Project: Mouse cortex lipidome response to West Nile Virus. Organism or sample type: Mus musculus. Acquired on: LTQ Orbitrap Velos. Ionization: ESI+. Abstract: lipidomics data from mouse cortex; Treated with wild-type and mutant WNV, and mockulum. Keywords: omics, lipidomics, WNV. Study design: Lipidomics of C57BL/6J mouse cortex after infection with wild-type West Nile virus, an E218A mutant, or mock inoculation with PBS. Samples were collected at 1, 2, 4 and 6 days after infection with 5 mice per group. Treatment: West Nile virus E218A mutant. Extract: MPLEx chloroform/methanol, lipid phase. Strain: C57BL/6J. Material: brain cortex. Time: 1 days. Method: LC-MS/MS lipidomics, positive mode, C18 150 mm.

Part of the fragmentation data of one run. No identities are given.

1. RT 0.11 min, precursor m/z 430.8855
m_z: [208.869,210.985,318.895,320.910,343.143]
i: [0.100,0.059,0.452,1.000,0.013]

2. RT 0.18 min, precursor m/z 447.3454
m_z: [85.106,99.117,140.988,289.053,307.028,401.944,402.822,428.926,430.026,431.047]
i: [0.122,0.194,0.745,1.000,0.307,0.070,0.135,0.086,0.128,0.398]

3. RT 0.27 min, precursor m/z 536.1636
m_z: [149.044,167.055,221.083,223.063,281.050,299.061,341.016,344.975,359.028,415.035]
i: [0.594,0.139,0.101,0.120,0.675,1.000,0.087,0.257,0.162,0.423]

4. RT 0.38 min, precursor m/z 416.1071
m_z: [274.966,330.801,331.871,335.047,353.324,358.781,369.365,371.305,398.284,399.306]
i: [0.111,0.249,0.085,0.057,0.156,0.063,0.057,1.000,0.174,0.184]

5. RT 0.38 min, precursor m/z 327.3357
m_z: [98.984,144.927,153.069,156.949,164.920,174.992,184.889,186.911,233.035,251.044]
i: [0.968,0.144,0.055,0.049,0.815,0.100,0.323,1.000,0.118,0.067]

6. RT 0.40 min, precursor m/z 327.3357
m_z: [145.172,174.970,213.220,250.890,252.031,268.202,280.790,291.028,292.060,308.990]
i: [0.037,0.053,0.033,1.000,0.028,0.053,0.033,0.044,0.038,0.151]

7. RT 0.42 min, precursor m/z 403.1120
m_z: [299.134,307.372,329.158,340.245,341.072,358.289,367.399,384.656,385.325,386.129]
i: [0.092,0.077,0.232,0.253,0.095,1.000,0.154,0.669,0.830,0.407]

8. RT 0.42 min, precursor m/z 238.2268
m_z: [125.015,152.026,163.031,167.154,179.062,189.047,196.039,207.057,220.088,238.227]
i: [0.356,0.075,0.033,0.030,0.487,0.043,0.042,1.000,0.974,0.519]

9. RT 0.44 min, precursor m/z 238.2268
m_z: [124.949,153.140,165.041,168.112,193.120,195.985,207.093,210.930,219.986,221.087]
i: [0.059,0.054,0.047,0.050,0.082,0.062,0.368,0.073,1.000,0.171]

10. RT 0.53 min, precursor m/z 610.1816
m_z: [149.044,221.084,239.095,281.050,285.009,299.061,355.069,400.984,415.034,418.993]
i: [0.173,0.250,0.152,0.161,0.288,0.193,1.000,0.093,0.087,0.084]

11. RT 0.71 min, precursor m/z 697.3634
m_z: [305.352,323.325,339.955,512.486,599.568,625.287,653.301,679.388,680.422,688.409]
i: [0.370,1.000,0.421,0.186,0.298,0.143,0.190,0.153,0.685,0.205]

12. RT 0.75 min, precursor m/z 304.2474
m_z: [113.050,164.857,175.013,194.180,206.122,226.200,259.968,260.840,286.118,287.046]
i: [0.157,0.311,0.127,0.149,0.146,0.104,0.214,0.101,0.195,1.000]

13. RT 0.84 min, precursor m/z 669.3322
m_z: [295.366,340.230,544.464,551.841,584.049,605.945,624.919,625.900,651.106,652.382]
i: [0.319,0.299,0.198,0.178,0.150,0.144,0.350,0.180,0.713,1.000]

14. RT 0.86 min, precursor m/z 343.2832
m_z: [101.074,119.010,231.215,240.191,243.070,284.928,298.046,298.929,324.862,325.992]
i: [0.218,0.548,1.000,0.219,0.800,0.236,0.452,0.256,0.762,0.317]

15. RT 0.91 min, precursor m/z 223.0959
m_z: [149.121,162.986,165.090,167.046,177.073,177.977,182.001,205.107,205.957,207.039]
i: [0.068,0.053,0.048,0.065,1.000,0.077,0.155,0.485,0.062,0.254]

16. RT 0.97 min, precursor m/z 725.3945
m_z: [333.235,351.378,627.610,639.565,662.039,680.690,681.790,706.835,707.899,708.585]
i: [0.221,1.000,0.149,0.195,0.143,0.244,0.138,0.146,0.527,0.144]

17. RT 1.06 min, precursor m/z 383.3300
m_z: [157.028,163.161,184.933,253.163,327.129,338.006,338.839,341.905,365.110,365.980]
i: [0.110,0.091,0.104,0.095,0.142,0.111,0.335,0.182,1.000,0.217]

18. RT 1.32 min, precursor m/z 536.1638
m_z: [149.045,167.055,221.084,223.063,281.051,299.061,341.017,344.975,359.028,415.036]
i: [0.710,0.193,0.125,0.097,0.731,1.000,0.069,0.323,0.153,0.144]

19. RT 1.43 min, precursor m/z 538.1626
m_z: [281.076,282.109,283.104,452.811,494.888,505.197,519.483,520.472,521.148,522.072]
i: [0.087,0.022,0.081,0.018,0.023,0.404,0.032,0.143,1.000,0.028]

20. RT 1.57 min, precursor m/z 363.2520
m_z: [99.105,149.083,247.117,265.141,286.990,300.929,318.074,319.066,344.906,345.807]
i: [0.294,0.226,1.000,0.183,0.023,0.022,0.036,0.026,0.160,0.040]

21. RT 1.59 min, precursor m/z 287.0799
m_z: [177.003,187.034,223.021,225.032,226.236,241.851,242.873,243.966,269.190,269.929]
i: [1.000,0.020,0.023,0.040,0.021,0.068,0.055,0.056,0.179,0.037]

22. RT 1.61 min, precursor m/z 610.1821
m_z: [149.044,221.084,239.094,281.051,285.009,299.060,355.069,400.984,415.036,418.996]
i: [0.185,0.272,0.141,0.140,0.295,0.186,1.000,0.068,0.078,0.073]

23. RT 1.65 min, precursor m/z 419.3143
m_z: [127.148,148.992,275.088,293.116,356.109,358.792,361.066,374.930,401.023,402.193]
i: [0.475,0.101,1.000,0.433,0.056,0.071,0.040,0.068,0.164,0.105]

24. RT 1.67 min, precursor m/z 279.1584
m_z: [141.078,147.056,148.994,155.083,167.001,205.087,209.072,233.249,251.144,261.209]
i: [0.043,0.039,0.153,0.042,0.088,1.000,0.029,0.093,0.087,0.312]

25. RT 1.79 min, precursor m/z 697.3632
m_z: [323.317,340.093,512.466,599.531,611.145,634.274,638.247,652.622,679.073,680.387]
i: [0.847,0.243,0.287,0.836,0.148,0.151,0.260,0.121,0.472,1.000]

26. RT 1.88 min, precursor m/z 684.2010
m_z: [149.044,221.084,225.043,239.094,285.009,299.059,341.018,355.068,359.028,429.088]
i: [0.299,0.421,0.362,0.257,0.268,0.187,0.644,0.593,1.000,0.498]

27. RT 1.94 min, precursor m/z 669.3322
m_z: [295.271,339.970,484.377,584.877,608.890,623.716,624.428,647.264,651.071,652.333]
i: [0.838,0.292,0.157,0.144,0.218,0.170,0.191,0.156,0.313,1.000]

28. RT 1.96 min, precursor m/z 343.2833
m_z: [101.039,118.979,231.236,240.161,243.112,273.168,280.279,282.820,301.070,325.029]
i: [0.181,0.380,1.000,0.271,0.558,0.135,0.157,0.093,0.116,0.577]

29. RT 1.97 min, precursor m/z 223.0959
m_z: [92.966,106.904,113.107,128.953,164.923,164.957,196.932,205.123,205.157,207.031]
i: [0.045,0.073,0.055,0.120,0.068,1.000,0.152,0.047,0.062,0.049]

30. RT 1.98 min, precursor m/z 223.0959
m_z: [117.050,124.969,147.109,165.090,177.008,178.963,187.179,195.117,205.162,207.137]
i: [0.042,0.053,0.117,0.083,1.000,0.062,0.042,0.081,0.534,0.149]
